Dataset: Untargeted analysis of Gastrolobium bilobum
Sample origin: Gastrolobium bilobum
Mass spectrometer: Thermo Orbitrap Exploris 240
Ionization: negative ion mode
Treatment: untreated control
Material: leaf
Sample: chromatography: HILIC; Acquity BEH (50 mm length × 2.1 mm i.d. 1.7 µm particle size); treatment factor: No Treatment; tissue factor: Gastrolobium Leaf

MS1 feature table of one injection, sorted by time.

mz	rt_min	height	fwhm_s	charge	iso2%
215.8766	1.64	1.6e5	1	-	-
357.8806	1.64	1.6e5	1	-	-
359.8773	1.64	1.6e5	1	-	-
126.8811	1.64	1.3e5	2	-	-
177.9032	1.64	1.3e5	2	-	-
275.8797	1.64	1.1e5	3	-	-
159.8787	1.64	7.8e4	1	-	-
317.8301	1.64	4.9e5	1	-	-
172.8678	1.64	3.8e5	7	-	-
319.8267	1.64	1.5e5	1	-	-
325.8623	1.64	1.2e5	7	-	-
238.8582	1.64	1.1e5	1	-	-
101.9338	1.64	7.2e4	3	-	-
75.0087	1.64	1.9e5	1	-	-
93.0206	1.64	1.8e5	2	-	-
296.9817	1.64	1.6e5	1	-	-
269.8444	1.64	1.2e5	1	-	-
265.8862	1.65	2.2e5	1	-	-
192.9001	1.65	1.9e5	1	-	-
469.7125	1.65	3.9e5	1	-	-
438.6637	1.65	3.7e5	1	-	-
184.8685	1.65	2.4e5	1	-	-
295.8738	1.65	1.5e5	1	-	-
303.8599	1.65	1.4e5	1	-	-
183.8345	1.65	4.8e5	1	-	-
413.6500	1.65	4.8e5	1	-	-
411.6530	1.65	4.4e5	1	-	-
211.8310	1.65	4.1e5	1	-	-
218.9653	1.65	3.0e5	1	-	-
177.8451	1.65	1.8e5	1	-	-
223.9002	1.65	2.1e5	1	-	-
199.8206	1.66	3.2e5	1	-	-
94.9251	1.66	4.5e5	2	-	-
177.8369	1.66	3.7e5	1	-	-
156.8657	1.67	5.3e5	1	-	-
220.8537	1.67	4.9e5	1	-	-
142.9729	1.67	3.4e5	1	-	-
70.9461	1.67	3.1e5	1	-	-
262.8127	1.67	2.1e5	2	-	-
134.8947	1.67	5.1e5	2	-	-
222.8504	1.67	3.6e5	2	-	-
223.8394	1.67	3.4e5	2	-	-
227.0537	1.67	5.1e5	1	-	-
151.8741	1.67	4.6e5	1	-	-
119.9075	1.67	2.1e5	2	-	-
227.0602	1.67	4.7e5	2	-	-
110.8990	1.68	5.1e5	1	-	-
118.9308	1.68	3.5e5	1	-	-
454.7759	1.69	1.4e5	0	-	-
716.6888	1.69	7.8e4	2	-	-
66.0098	1.69	7.3e4	2	-	-
718.6870	1.69	5.0e4	1	-	-
467.1672	1.70	7.6e4	1	-	-
759.6694	1.70	6.7e4	1	-	-
843.6298	1.70	6.9e4	1	1	-
885.6110	1.70	6.5e4	1	-	-
266.9500	1.70	5.6e4	2	-	-
842.6307	1.70	4.5e4	1	-	-
800.6495	1.70	6.1e4	1	-	-
717.6886	1.70	4.5e4	1	-	-
758.6700	1.70	4.4e4	1	-	-
464.8050	1.70	5.2e5	2	-	-
548.7664	1.70	3.4e5	2	1	51
634.7263	1.70	1.0e5	2	-	-
466.8031	1.71	2.0e5	2	-	-
632.7275	1.71	1.5e5	2	-	-
760.6686	1.71	5.6e4	1	-	-
801.6498	1.71	7.0e4	1	1	-
465.8085	1.71	4.8e4	2	-	-
538.7377	1.72	5.7e4	1	-	-
479.1407	1.72	1.6e5	1	1	-
98.9068	1.72	1.3e5	1	-	-
454.7761	1.72	9.0e4	1	-	-
442.8125	1.72	7.5e4	2	-	-
223.7984	1.72	6.9e4	1	-	-
372.8125	1.72	5.9e4	2	-	-
238.9655	1.72	5.3e4	1	-	-
286.8535	1.72	1.3e5	1	-	-
448.8313	1.72	1.1e5	1	-	-
370.8150	1.72	1.1e5	1	-	-
532.7927	1.72	7.7e4	1	-	-
288.8511	1.72	7.4e4	1	-	-
364.8698	1.72	1.7e5	2	-	-
358.8510	1.72	1.2e5	2	-	-
354.8410	1.72	8.6e4	1	-	-
438.8022	1.72	4.9e4	1	-	-
288.0836	1.72	4.7e4	1	-	-
280.9084	1.73	2.4e5	4	-	-
462.1648	1.73	1.3e5	1	1	-
366.8678	1.73	5.0e4	2	-	-
196.9469	1.73	1.4e5	4	-	-
446.1909	1.73	8.3e4	1	-	-
149.0455	1.73	4.9e4	2	-	-
201.0381	1.73	4.6e4	3	-	-
100.9335	1.73	3.9e5	1	-	-
195.0510	1.73	9.5e4	1	-	-
270.8796	1.73	7.2e4	3	-	-
510.8002	1.73	4.7e4	1	-	-
327.1297	1.73	5.9e4	2	-	-
338.8673	1.73	5.2e4	4	-	-
203.0224	1.74	3.0e5	1	-	-
165.0225	1.74	8.2e4	4	-	-
185.0222	1.74	6.2e4	3	-	-
79.0176	1.74	5.4e4	1	-	-
272.0178	1.74	7.5e4	1	-	-
416.8101	1.74	4.4e4	4	-	-
144.9234	1.74	4.6e5	5	-	-
249.0953	1.74	1.1e5	1	-	-
553.1570	1.74	7.5e4	1	-	-
133.0506	1.74	3.0e5	3	-	-
218.0305	1.74	8.6e4	2	-	-
239.0665	1.74	8.5e4	1	-	-
164.8362	1.74	5.6e4	1	-	-
279.0834	1.75	2.3e5	1	-	-
68.9957	1.75	1.9e5	2	-	-
347.0708	1.75	1.8e5	1	-	-
160.8420	1.75	1.5e5	2	-	-
143.0462	1.75	9.7e4	1	-	-
385.1353	1.75	5.9e4	1	-	-
213.8799	1.75	4.6e4	2	-	-
112.9801	1.75	4.6e4	2	-	-
296.0735	1.75	3.1e5	1	1	-
235.9261	1.75	3.0e5	15	-	-
120.0316	1.75	2.0e5	2	-	-
243.0623	1.75	1.8e5	1	-	-
162.8391	1.75	1.5e5	2	-	-
170.8708	1.75	1.4e5	5	-	-
172.8679	1.75	9.2e4	3	-	-
421.1352	1.75	3.3e5	1	1	-
411.1065	1.75	2.2e5	1	1	26
375.1298	1.75	7.9e4	1	-	-
217.0911	1.75	7.1e4	1	-	-
489.1231	1.75	6.6e4	1	-	-
438.1253	1.75	5.5e4	1	-	-
262.9759	1.75	5.1e4	3	-	-
315.0509	1.75	5.0e4	1	-	-
151.0612	1.75	3.9e5	1	-	-
265.0541	1.75	2.3e5	1	-	-
327.1085	1.75	6.7e4	1	-	-
346.9785	1.75	4.5e4	5	-	-
104.9538	1.75	6.9e4	3	-	-
332.8487	1.75	4.8e4	5	-	-
180.8996	1.76	1.8e5	8	-	-
192.9288	1.76	7.8e4	11	-	-
254.9057	1.76	6.3e4	5	-	-
101.9337	1.76	6.0e4	3	-	-
371.0984	1.76	6.8e4	1	-	-
432.8573	1.76	6.1e4	4	-	-
145.9236	1.76	6.0e4	5	-	-
102.9568	1.76	2.0e5	6	-	-
383.8805	1.76	4.7e4	1	-	-
348.8959	1.77	1.6e5	4	-	-
136.9098	1.77	5.6e4	7	-	-
494.8264	1.77	5.3e4	3	-	-
112.9805	1.77	5.2e4	1	-	-
426.8387	1.77	1.2e5	4	-	-
310.1146	1.77	6.6e4	1	-	-
341.0880	1.77	4.8e4	1	-	-
264.9345	1.77	2.8e5	6	-	-
342.8774	1.77	1.7e5	5	-	-
274.8900	1.77	7.9e4	6	-	-
182.8967	1.77	7.8e4	1	-	-
230.7664	1.77	5.2e4	2	-	-
315.8931	1.77	4.7e4	6	-	-
412.8645	1.77	4.4e4	2	-	-
416.8833	1.78	6.6e4	5	-	-
175.0248	1.78	6.3e4	1	-	-
182.9804	1.78	5.6e4	4	-	-
80.0016	1.78	4.4e4	7	-	-
484.8707	1.78	4.4e4	4	-	-
194.9058	1.78	2.5e5	6	-	-
282.0844	1.79	2.9e5	1	-	-
182.9846	1.79	1.8e5	3	-	-
245.9842	1.79	7.6e4	8	-	-
366.0459	1.79	5.4e4	1	-	-
174.9562	1.79	5.1e4	1	-	-
175.0613	1.79	4.6e4	4	-	-
350.0719	1.79	1.0e5	1	-	-
356.0988	1.79	1.5e5	1	-	-
187.0976	1.79	7.9e4	2	-	-
208.9346	1.79	3.2e5	5	-	-
196.9943	1.79	6.2e4	9	-	-
322.8931	1.79	6.2e4	4	-	-
424.0864	1.79	6.1e4	1	-	-
239.9030	1.79	5.0e4	2	-	-
112.9804	1.79	5.0e4	1	-	-
145.0870	1.79	4.5e4	1	-	-
116.9285	1.80	2.3e5	11	-	-
286.9509	1.80	9.8e4	3	-	-
273.8912	1.80	7.2e4	4	-	-
177.9032	1.80	6.3e4	10	-	-
197.9631	1.80	1.5e5	4	-	-
391.1248	1.80	1.5e5	1	-	-
278.9301	1.80	5.6e4	3	-	-
408.1150	1.80	5.4e4	0	-	-
184.9158	1.80	4.4e4	4	-	-
146.9660	1.80	2.3e5	4	-	-
160.0615	1.80	1.5e5	2	-	-
189.0349	1.80	1.1e5	1	-	-
389.1125	1.80	6.1e4	1	-	-
381.0957	1.80	6.0e4	1	-	-
119.9470	1.80	5.1e4	3	-	-
195.9058	1.80	4.9e4	6	-	-
187.0379	1.80	2.8e5	1	-	-
197.0667	1.80	2.8e5	1	-	-
151.0612	1.80	2.3e5	1	-	-
410.8648	1.80	1.9e5	5	-	-
223.9086	1.80	7.4e4	3	-	-
443.1196	1.81	2.5e5	1	-	-
235.9535	1.81	9.6e4	5	-	-
265.0541	1.81	8.1e4	1	-	-
285.9086	1.81	7.2e4	10	-	-
242.9998	1.81	6.8e4	7	-	-
400.8359	1.81	5.1e4	4	-	-
212.9649	1.81	4.9e4	5	-	-
296.9815	1.81	1.6e5	11	-	-
210.9315	1.81	1.4e5	4	-	-
335.8910	1.81	8.1e4	6	-	-
306.9191	1.81	5.6e4	3	-	-
272.8833	1.81	4.8e4	3	-	-
395.8935	1.81	4.6e4	1	-	-
384.0724	1.81	7.3e4	1	-	-
212.0200	1.81	6.1e4	1	-	-
334.0757	1.81	4.7e5	1	1	-
220.0826	1.81	2.8e5	1	-	-
241.0466	1.82	2.8e5	1	-	-
142.9817	1.82	2.4e5	5	-	-
503.0783	1.82	1.3e5	1	-	-
305.0127	1.82	1.0e5	3	-	-
513.0335	1.82	9.8e4	2	-	-
210.9834	1.82	7.4e4	9	-	-
254.0155	1.82	6.3e4	1	-	-
251.0204	1.82	4.4e4	5	-	-
187.9418	1.82	3.6e5	3	-	-
435.0910	1.82	3.2e5	1	1	-
226.9964	1.82	2.0e5	2	-	-
229.9372	1.82	1.9e5	3	-	-
330.1194	1.82	1.0e5	1	-	-
144.9919	1.82	8.5e4	4	-	-
194.9886	1.82	8.3e4	7	-	-
366.0961	1.82	7.2e4	1	-	-
250.9816	1.82	6.7e4	2	-	-
519.0520	1.82	6.0e4	1	-	-
88.0040	1.82	5.8e4	2	-	-
79.0176	1.82	5.4e4	2	-	-
240.8709	1.82	5.4e4	1	-	-
534.1549	1.82	4.9e4	2	-	-
168.9811	1.82	4.5e4	5	-	-
523.1226	1.82	1.2e5	1	-	-
208.9859	1.82	1.1e5	2	-	-
497.0705	1.82	8.3e4	2	-	-
550.1413	1.82	6.0e4	1	-	-
571.0660	1.82	5.5e4	1	-	-
218.9634	1.82	5.4e5	9	-	-
227.0545	1.82	9.2e4	5	-	-
217.0484	1.82	5.4e4	1	-	-
533.1512	1.83	1.8e5	2	-	-
174.9539	1.83	9.7e4	4	-	-
363.9730	1.83	7.2e4	11	-	-
230.9984	1.83	5.2e4	5	-	-
118.9926	1.83	5.3e5	11	-	-
182.0459	1.83	1.1e5	1	-	-
99.0088	1.83	8.6e4	2	-	-
181.0717	1.83	4.7e4	1	-	-
481.0963	1.83	5.3e5	1	1	-
68.9957	1.83	2.9e5	6	-	-
173.0091	1.83	1.2e5	3	-	-
210.9692	1.83	9.7e4	3	-	-
80.0016	1.83	6.9e4	2	-	-
191.0198	1.83	6.4e4	5	-	-
176.9494	1.83	6.3e4	3	-	-
96.0203	1.83	5.9e4	3	-	-
355.1250	1.83	4.6e4	2	-	-
245.0434	1.83	4.6e4	2	-	-
345.0829	1.83	3.0e5	1	1	-
182.9847	1.83	1.6e5	2	-	-
188.0564	1.83	1.2e5	1	-	-
129.0194	1.83	9.0e4	2	-	-
237.0253	1.83	5.7e4	3	-	-
371.0986	1.83	4.5e4	1	-	-
212.9792	1.84	2.3e5	11	-	-
111.0200	1.84	1.7e5	1	-	-
174.0772	1.84	1.3e5	2	-	-
549.0840	1.84	1.1e5	2	-	-
299.0774	1.84	9.3e4	1	-	-
220.9597	1.84	8.6e4	7	-	-
184.9843	1.84	5.0e4	11	-	-
335.0541	1.84	8.4e4	2	-	-
102.9488	1.84	5.2e4	7	-	-
222.9974	1.84	5.0e4	1	-	-
184.9159	1.84	4.6e4	5	-	-
299.0886	1.84	2.2e5	1	-	-
219.9630	1.84	8.4e4	5	-	-
423.0911	1.84	7.2e4	1	-	-
96.9697	1.84	5.0e4	1	-	-
303.0852	1.84	4.8e5	1	1	31
330.1042	1.84	3.2e5	1	1	-
355.1035	1.84	2.2e5	1	1	-
219.0775	1.84	1.4e5	1	-	-
258.0750	1.84	5.9e4	1	-	-
381.1016	1.85	4.9e5	1	1	-
146.0347	1.85	5.6e4	5	-	-
386.8414	1.85	5.5e4	7	-	-
431.0984	1.85	5.3e4	1	-	-
267.1086	1.85	8.9e4	1	-	-
227.0585	1.85	8.2e4	4	-	-
172.9579	1.85	5.4e5	9	-	-
90.9998	1.85	4.1e5	1	-	-
269.0878	1.85	3.6e5	1	1	-
98.9719	1.85	2.3e5	9	-	-
358.0992	1.85	1.8e5	1	1	-
157.8721	1.85	1.7e5	4	-	-
259.0591	1.85	1.4e5	1	-	-
325.0928	1.85	1.1e5	1	-	-
329.0883	1.85	1.1e5	1	-	-
337.0754	1.85	7.0e4	1	-	-
221.0668	1.85	5.8e4	1	-	-
397.0756	1.85	5.5e4	1	-	-
90.9940	1.85	5.2e4	8	-	-
261.0561	1.85	4.8e4	1	-	-
117.0193	1.85	4.7e4	8	-	-
331.0802	1.85	3.5e5	1	1	29
409.0963	1.85	2.9e5	1	1	-
295.1035	1.85	2.4e5	1	-	-
375.0935	1.85	9.2e4	1	-	-
540.8208	1.85	5.2e4	1	-	-
296.9410	1.85	4.9e4	3	-	-
262.9759	1.85	4.7e4	4	-	-
242.0518	1.86	5.1e5	5	-	-
75.0087	1.86	2.9e5	22	-	-
255.0722	1.86	1.3e5	4	-	-
173.9575	1.86	7.1e4	7	-	-
57.9757	1.86	6.9e4	10	-	-
207.0663	1.86	1.0e5	1	-	-
238.9317	1.86	9.8e4	5	-	-
395.8936	1.86	6.1e4	5	-	-
258.9159	1.86	3.8e5	9	-	-
144.9774	1.86	2.8e5	11	-	-
224.8035	1.86	1.7e5	6	-	-
316.8747	1.86	8.0e4	6	-	-
181.0718	1.86	7.4e4	1	-	-
280.9828	1.86	4.8e4	1	-	-
96.9696	1.86	4.8e4	1	-	-
138.8601	1.86	1.8e5	11	-	-
232.7639	1.86	9.5e4	4	-	-
234.7614	1.86	8.2e4	4	-	-
478.8520	1.86	7.4e4	5	-	-
232.9246	1.86	7.2e4	8	-	-
451.0467	1.86	6.3e4	1	-	-
91.0128	1.86	6.2e4	3	-	-
400.0500	1.86	6.2e4	1	-	-
327.1297	1.87	1.9e5	2	-	-
383.0595	1.87	1.8e5	1	-	-
243.0553	1.87	4.5e4	5	-	-
146.9386	1.87	2.8e5	11	-	-
155.8742	1.87	2.2e5	5	-	-
384.8621	1.87	9.3e4	4	-	-
472.8336	1.87	6.2e4	4	-	-
396.8917	1.87	5.6e4	4	-	-
247.9600	1.87	4.7e4	2	-	-
174.9559	1.87	7.4e4	3	-	-
328.0454	1.87	5.1e5	1	1	-
299.9192	1.87	1.5e5	8	-	-
396.0329	1.87	1.1e5	1	-	-
226.8012	1.87	1.0e5	5	-	-
230.7663	1.87	7.0e4	2	-	-
248.8872	1.87	5.6e4	10	-	-
207.0510	1.87	4.6e4	1	-	-
216.0362	1.88	1.7e5	5	-	-
212.8818	1.88	6.1e4	3	-	-
129.9758	1.88	2.7e5	5	-	-
163.9858	1.88	9.0e4	9	-	-
392.8954	1.88	6.3e4	5	-	-
200.9529	1.88	5.8e4	8	-	-
254.9263	1.88	4.6e4	1	-	-
306.9192	1.88	1.0e5	5	-	-
176.9494	1.88	4.8e4	2	-	-
343.0458	1.88	2.8e5	4	1	-
168.9894	1.88	1.2e5	11	-	-
385.1140	1.88	1.1e5	1	-	-
242.9435	1.88	6.7e4	2	-	-
174.9558	1.88	8.5e4	2	-	-
324.9081	1.88	5.2e4	3	-	-
435.8942	1.88	5.1e4	1	-	-
326.9034	1.89	4.8e5	5	-	-
126.9050	1.89	1.2e5	11	-	-
145.0507	1.89	5.5e4	11	-	-
157.0619	1.89	1.4e5	1	-	-
254.9604	1.89	5.5e4	1	-	-
353.8959	1.89	5.5e4	4	-	-
332.9220	1.89	2.2e5	5	-	-
462.8784	1.89	1.9e5	5	-	-
178.8153	1.89	6.6e4	5	-	-
328.9042	1.89	6.4e4	4	-	-
546.8393	1.89	5.3e4	3	-	-
245.0434	1.90	8.2e4	2	-	-
188.9331	1.90	6.4e4	10	-	-
294.9824	1.90	5.2e4	8	-	-
125.9000	1.90	4.9e4	12	-	-
371.9010	1.90	4.9e4	4	-	-
